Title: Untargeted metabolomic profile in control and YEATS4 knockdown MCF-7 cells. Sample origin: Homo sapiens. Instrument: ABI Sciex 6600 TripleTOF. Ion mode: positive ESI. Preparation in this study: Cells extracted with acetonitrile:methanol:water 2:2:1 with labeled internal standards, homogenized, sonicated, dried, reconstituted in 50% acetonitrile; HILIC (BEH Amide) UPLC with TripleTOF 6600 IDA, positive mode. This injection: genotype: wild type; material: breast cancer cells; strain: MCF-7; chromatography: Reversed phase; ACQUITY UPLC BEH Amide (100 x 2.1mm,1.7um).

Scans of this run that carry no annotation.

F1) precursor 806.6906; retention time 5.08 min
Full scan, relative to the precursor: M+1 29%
strong (>30%): 701.257 693.286 468.747 591.634 592.643 566.736
medium (5-30%): 176.877 512.768 657.212 412.778 510.768 550.698 590.643 593.628 610.713 648.679 178.877 370.768 414.774 592.136 594.625 599.629 664.713 713.262 731.259
weak (<5%): 159.848 270.332 524.768 525.889 526.647 566.073 572.643 578.976 582.607 584.613 586.766

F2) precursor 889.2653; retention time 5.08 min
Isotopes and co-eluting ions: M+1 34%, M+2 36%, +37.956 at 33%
strong (>30%): 701.254 731.247
medium (5-30%): 739.200 693.297 799.226 829.241 769.218 713.258
weak (<5%): 176.880 751.208 619.626 705.727 591.630 618.618 642.616 811.226 178.884 468.760 590.633 592.629 620.637 625.798 648.636 649.274 657.212 693.738 703.078 736.948 767.769

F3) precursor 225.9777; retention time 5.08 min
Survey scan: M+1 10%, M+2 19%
strong (>30%): 80.983 107.056 120.056 52.076 77.040 105.074 134.154 152.025 43.015 54.899 57.073 60.007 63.096 70.927 75.001 77.989 79.057 79.971 81.908 146.004 162.195 162.928 166.888 169.842 170.016 173.121 178.161 178.967 182.084 183.085 187.901 189.939 192.896 194.216 195.902 198.095

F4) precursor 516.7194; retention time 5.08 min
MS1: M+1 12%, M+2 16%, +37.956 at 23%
strong (>30%): 136.944 176.880 178.877
medium (5-30%): 298.827 320.900 454.730 314.857 374.778 419.121 41.925 94.904 128.975 160.907 192.916 210.853 220.877 276.897 280.345 316.797 318.784 318.902 323.736 356.365 364.213 374.906 396.804 398.454 418.736 418.865 422.231 506.309
weak (<5%): 357.757 361.066 361.381 361.699 362.119

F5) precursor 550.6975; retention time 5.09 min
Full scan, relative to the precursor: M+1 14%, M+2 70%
strong (>30%): 176.880 452.712
medium (5-30%): 314.799 452.927 62.011 94.920 136.944 169.103 178.886 212.972 320.895 321.079 354.775 386.289 386.850 402.169 405.269 423.275 426.786 439.088 463.998 514.233 530.612 539.862 399.285 401.687 402.823 407.073 407.303 409.083 411.181 412.993 414.227 414.968 418.877 419.185

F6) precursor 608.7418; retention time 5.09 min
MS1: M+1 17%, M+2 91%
strong (>30%): 176.880 314.794 412.781 452.724 454.715 178.875
medium (5-30%): 94.937 85.034 96.924 191.128 276.845 352.880 448.854 504.505 510.670 533.831 546.097 552.635 592.615 437.943 438.240 438.473 439.061 440.228 441.031 441.240 442.803 444.082 445.763 449.134 451.111 451.469 452.278 457.795 460.161 461.972

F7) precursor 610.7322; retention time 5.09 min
strong (>30%): 370.765 176.880 314.792 414.777
medium (5-30%): 316.792 178.880 356.087 388.835 412.787 426.815 454.703 468.750 155.869 228.197 228.998 234.883 261.811 292.731 297.148 306.772 327.764 332.793 354.889 355.095 388.724 390.738 413.458 442.786 456.725 467.768 486.837 488.830 504.414 512.717 590.616 606.722

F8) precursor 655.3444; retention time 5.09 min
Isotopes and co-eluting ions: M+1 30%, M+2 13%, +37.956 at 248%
strong (>30%): 655.340
medium (5-30%): 176.880
weak (<5%): 611.314 637.340 94.935 178.882 180.876 536.282 638.305 653.327

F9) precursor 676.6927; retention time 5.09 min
strong (>30%): 454.712 508.693 452.709 176.882
medium (5-30%): 552.698 510.673 178.880 372.773 374.764 456.722 472.736 550.708 316.792 360.831 470.758
weak (<5%): 146.991 151.880 180.886 203.205 222.805 230.826 233.060 234.780 291.135 315.730 342.828 345.824 370.768 387.470 414.499 414.779 418.779 445.442 452.039 458.050 458.715

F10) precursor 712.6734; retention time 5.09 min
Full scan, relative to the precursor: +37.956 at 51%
strong (>30%): 508.684 176.880 552.708 454.709 452.712 606.663 178.880 374.762 472.730
medium (5-30%): 195.902 356.856 396.795 456.827 470.764 526.634 526.766 528.687 550.718 570.697 590.636 640.124 163.187 184.205 188.201 226.222 274.780 297.076 301.027 306.974 314.789 318.884 344.876 358.858 370.743 372.762 492.079

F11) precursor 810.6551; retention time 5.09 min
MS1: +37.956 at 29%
strong (>30%): 606.666 552.695 176.882
medium (5-30%): 508.687 608.662 550.701 590.646 650.689 704.656 454.712 593.642 688.602 178.875 280.868 452.709 472.711 510.683 554.811 564.697 568.755 570.764 594.625 624.726 668.719 706.630 748.660 232.042 310.751 313.999 402.950 406.807 418.776 418.885 562.051 582.603 582.705

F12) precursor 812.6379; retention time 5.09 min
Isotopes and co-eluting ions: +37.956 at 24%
strong (>30%): 608.655 590.629 688.624
medium (5-30%): 176.888 706.638 510.680 552.695 554.706 606.680 592.636 646.605 508.665 690.606 178.880 456.713 512.784 550.747 564.710 566.699 610.636 650.682 652.695 657.172
weak (<5%): 240.168 294.152 295.870 301.366 351.914 414.811 418.877 433.455 458.480 472.711 481.309 593.615 594.207

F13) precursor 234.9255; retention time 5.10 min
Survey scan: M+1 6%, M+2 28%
strong (>30%): 136.944 40.962 178.884
medium (5-30%): 116.939 176.883 183.799 219.064 150.910 151.807 156.085 157.069 159.123 160.933 163.183 165.005 168.070 169.015 171.912 172.014 173.838 174.149 177.938 179.118 181.179 188.854 189.167 190.839 197.197 198.147 198.828 201.259 201.959 202.939 203.986 206.089 207.878

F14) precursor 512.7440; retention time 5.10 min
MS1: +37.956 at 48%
strong (>30%): 176.881 314.802 94.933
medium (5-30%): 370.768 178.882 136.949 414.740 138.939 173.046 316.818 456.716
weak (<5%): 130.027 180.877 232.848 234.920 236.893 330.383 340.252 342.860 347.258 349.349 319.980 320.888 323.843 324.817 361.141 375.791 376.909 377.171 379.380 382.158 384.100 384.386 385.834 387.216 387.462

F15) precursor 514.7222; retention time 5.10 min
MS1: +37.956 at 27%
strong (>30%): 176.883
medium (5-30%): 178.879 314.795 372.765 316.805 452.713 136.944 169.959 274.915 318.905 390.855 414.754 416.757
weak (<5%): 80.019 85.063 143.987 160.913 190.951 220.908 236.921 241.973 318.784 345.942 370.776 499.678 354.016 354.133 358.297 358.411 360.922 362.938 363.085 365.166 366.793 368.264 371.055

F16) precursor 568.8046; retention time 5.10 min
strong (>30%): 176.879 372.771
medium (5-30%): 314.800 316.803 42.982 145.014 185.114 196.840 206.048 251.278 310.055 335.324 368.107 370.774 383.819 387.135 400.733 414.751 416.737 423.909 426.058 435.119 450.034 452.719 50.972 53.011 62.046 64.093 409.789 409.943 411.233 415.215 416.212 417.909 421.225 421.761

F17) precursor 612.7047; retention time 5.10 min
strong (>30%): 176.881 452.710
medium (5-30%): 370.763 372.779 470.749 178.875 318.900 414.780 416.749 416.884 314.787 316.808 358.073 402.998 426.793 550.685
weak (<5%): 118.094 125.121 179.116 184.952 211.000 220.871 255.205 303.050 334.238 334.873 356.875 390.741 412.785 415.092 418.823 422.203 444.699 445.413 454.709 454.895

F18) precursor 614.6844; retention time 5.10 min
strong (>30%): 454.718 452.716 176.881 508.681
medium (5-30%): 178.881 396.804 418.869 314.857 316.800 318.887 320.896 372.768 374.765 412.833 416.763 416.895 418.742 104.984 208.959 220.954 245.836 276.890 310.788 316.388 320.785 330.827 334.873 356.872 362.170 370.755 390.727 400.412 414.760 438.444 442.765 446.722

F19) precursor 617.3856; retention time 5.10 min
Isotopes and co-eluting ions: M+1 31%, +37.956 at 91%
strong (>30%): 617.390
weak (<5%): 399.249 178.881 176.883 454.721 498.316 516.339 555.365 225.146 253.168 470.319

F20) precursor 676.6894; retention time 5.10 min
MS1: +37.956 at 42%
strong (>30%): 508.672 617.376 454.712 452.707 176.881
medium (5-30%): 552.689 510.690 178.882 94.929 314.807 372.768 374.768 456.701 470.755 472.746 582.221 632.224
weak (<5%): 217.996 264.298 269.001 285.235 308.738 316.268 316.790 327.729 334.272 341.692 370.774 392.911 416.777 422.743 454.856 456.323 467.875 474.725 479.329

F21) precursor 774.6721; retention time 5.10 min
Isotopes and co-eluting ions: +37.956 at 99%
strong (>30%): 606.674 508.691 552.682 590.637 608.677
medium (5-30%): 176.875 454.709 550.695 452.719 470.743 570.738 591.635 650.690 178.881 472.749 510.696 554.706 568.735 290.778 316.243 316.730 328.658 402.144 416.763 457.858 466.253 482.139 492.295 514.741 572.650 592.151 605.484 632.634 643.522 676.622 685.255

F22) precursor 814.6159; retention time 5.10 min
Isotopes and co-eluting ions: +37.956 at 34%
strong (>30%): 646.613 592.633 690.603 590.633 648.587 176.881
medium (5-30%): 594.743 610.668 94.934 178.877 508.681 512.686 534.735 556.674 572.455 584.604 608.659 619.602 652.677 708.639 227.139 306.138 312.888 315.171 365.190 366.995 392.702 550.755 552.174 552.682 554.094 554.710 566.699 570.725 571.658 593.527

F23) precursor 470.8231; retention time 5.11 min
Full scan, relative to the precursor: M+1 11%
strong (>30%): 176.881
medium (5-30%): 178.884 232.758 241.141 284.739 314.800 352.991 380.969 413.010 460.783 464.895 298.055 298.254 301.926 302.903 303.087 306.943 309.951 313.313 314.668 315.354 316.015 316.800 317.894 319.726 320.236 321.142 324.065 327.772 331.045 336.045 336.191 342.925 345.673 349.118 353.305

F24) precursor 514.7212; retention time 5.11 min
strong (>30%): 176.881
medium (5-30%): 178.879 316.795 452.719 314.807 318.897 372.773 416.752 180.873 210.769 220.913 229.128 334.886
weak (<5%): 332.104 332.253 333.992 342.680 343.104 344.290 345.704 348.301 349.711 351.390 352.954 357.693 359.303 389.917 390.741 390.969 392.371 393.332 394.713 395.255 398.062 402.414 405.264

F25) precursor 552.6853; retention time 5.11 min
strong (>30%): 176.877 452.710 178.877 454.730
medium (5-30%): 205.059 59.045 143.009 216.048 226.151 237.850 248.049 316.813 327.665 406.300 416.726 446.360 452.545 454.910 493.662 508.691 527.771 338.747 357.242 358.028 359.359 360.877 402.417 407.732 408.737 412.271 414.091 416.321 420.954 421.990 425.104 427.917

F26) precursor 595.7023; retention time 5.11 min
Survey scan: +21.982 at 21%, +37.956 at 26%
strong (>30%): 176.888 178.873 174.961 193.948 314.800 316.803 327.958 393.839 569.178 592.739 376.266 377.818 378.816 380.001 380.887 381.043 381.435 387.135 388.902 389.870 417.949 432.227 432.923 435.474 435.873 437.791 437.997 438.467 438.779 440.426 442.121 442.680 445.689 446.093 448.152 449.039

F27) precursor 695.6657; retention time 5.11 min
strong (>30%): 176.879 178.879 527.813 651.274 49.036 57.023 65.096 82.927 142.947 154.804 162.806 165.864 253.009 316.795 351.351 374.768 384.816 474.501 475.800 489.527 521.070 538.303 590.306 590.623 609.304 633.256 652.254 666.120 688.242
medium (5-30%): 474.807 474.927 475.310 475.677 476.665 478.787 479.741

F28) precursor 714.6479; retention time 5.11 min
strong (>30%): 590.637 510.690
medium (5-30%): 176.881 396.796 554.693 452.713 454.715 456.836 460.222 508.700 528.775 552.689 554.799 655.326 178.875 222.832 225.139 327.116 345.780 347.290 358.842 414.832 418.874 446.202 456.716 458.812 463.420 472.049 472.721 473.758 475.812 512.766 516.723 528.636 550.656 556.767

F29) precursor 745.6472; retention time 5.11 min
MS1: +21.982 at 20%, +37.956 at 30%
strong (>30%): 176.879 590.647
medium (5-30%): 57.913 154.879 172.796 204.120 256.713 259.040 260.907 288.780 319.774 365.096 396.804 440.244 456.812 464.989 494.762 528.672 541.764 559.769 559.922 561.283 591.614 592.616 595.987 599.612 623.045 647.571 648.072 662.136 673.817 728.890 527.161 529.930 534.286 535.730

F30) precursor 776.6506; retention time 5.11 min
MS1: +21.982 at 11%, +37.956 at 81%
strong (>30%): 590.637 608.666
medium (5-30%): 592.637 510.687 176.879 508.681 591.635 652.677 454.703 512.689 552.696 554.700 610.665
weak (<5%): 87.953 178.875 183.116 206.208 325.344 329.719 332.312 353.263 389.803 447.664 452.724 472.733 512.798 556.677 570.715 572.674 574.717 578.875 580.662 590.849 599.606 600.628 601.634
